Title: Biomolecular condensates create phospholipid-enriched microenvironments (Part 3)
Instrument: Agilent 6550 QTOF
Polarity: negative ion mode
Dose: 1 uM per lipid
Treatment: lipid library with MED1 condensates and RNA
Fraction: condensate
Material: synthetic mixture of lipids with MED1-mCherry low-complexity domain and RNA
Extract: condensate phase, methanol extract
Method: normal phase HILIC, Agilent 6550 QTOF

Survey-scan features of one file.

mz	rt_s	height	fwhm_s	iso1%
343.996	1323	1.4e6	170	13
292.946	1367	4.2e4	180	-
335.902	1370	7.6e4	202	-
337.899	1370	7.4e4	196	-
381.906	1373	9.6e4	158	-
382.904	1373	6.1e4	149	-
310.902	1374	7.3e4	200	-
439.876	1374	5.7e4	158	-
395.921	1374	4.1e4	126	-
350.915	1375	3.5e5	193	25
272.937	1375	1.3e5	232	-
246.940	1375	1.0e5	242	-
349.918	1375	8.6e4	176	-
498.895	1375	4.8e4	97	-
259.921	1375	4.2e4	207	-
336.899	1376	3.3e5	208	-
484.880	1376	2.0e5	132	38
258.921	1376	2.0e5	219	-
440.873	1376	1.1e5	163	34
588.854	1376	7.7e4	126	44
276.932	1376	4.9e4	208	-
483.883	1377	1.3e5	125	-
292.892	1377	9.2e4	261	-
364.930	1377	7.9e4	185	-
544.847	1377	4.2e4	145	-
257.925	1379	5.3e4	199	-
338.897	1380	5.1e4	202	-
260.919	1380	4.0e4	223	-
232.925	1381	2.1e5	249	-
379.909	1381	1.6e5	157	-
394.921	1381	1.5e5	133	-
352.912	1381	5.8e4	191	-
486.878	1381	4.6e4	131	-
380.906	1382	3.4e5	165	-
587.856	1382	6.4e4	124	-
302.929	1382	6.2e4	148	-
393.925	1383	6.6e4	131	-
340.000	1389	5.0e4	152	-
316.944	1395	4.7e4	154	-
487.050	1396	6.1e4	243	-
505.061	1409	4.4e4	208	-
305.100	1417	1.5e7	235	-
306.103	1420	1.9e6	196	17
273.073	1422	1.3e5	345	-
290.100	1425	2.3e5	237	-
611.205	1428	7.8e4	116	28
194.906	1446	3.9e4	366	-
292.088	1479	1.2e6	96	19
291.085	1483	1.1e7	100	-
138.988	1496	6.3e4	454	-
153.004	1504	6.6e4	243	-
141.017	1542	4.4e5	56	-
242.986	1548	4.8e4	105	-
156.991	1562	4.4e5	5	5
343.055	1562	7.8e4	6	-
251.093	1562	4.3e4	14	17
329.039	1563	1.3e5	7	13
237.058	1564	4.7e4	22	-
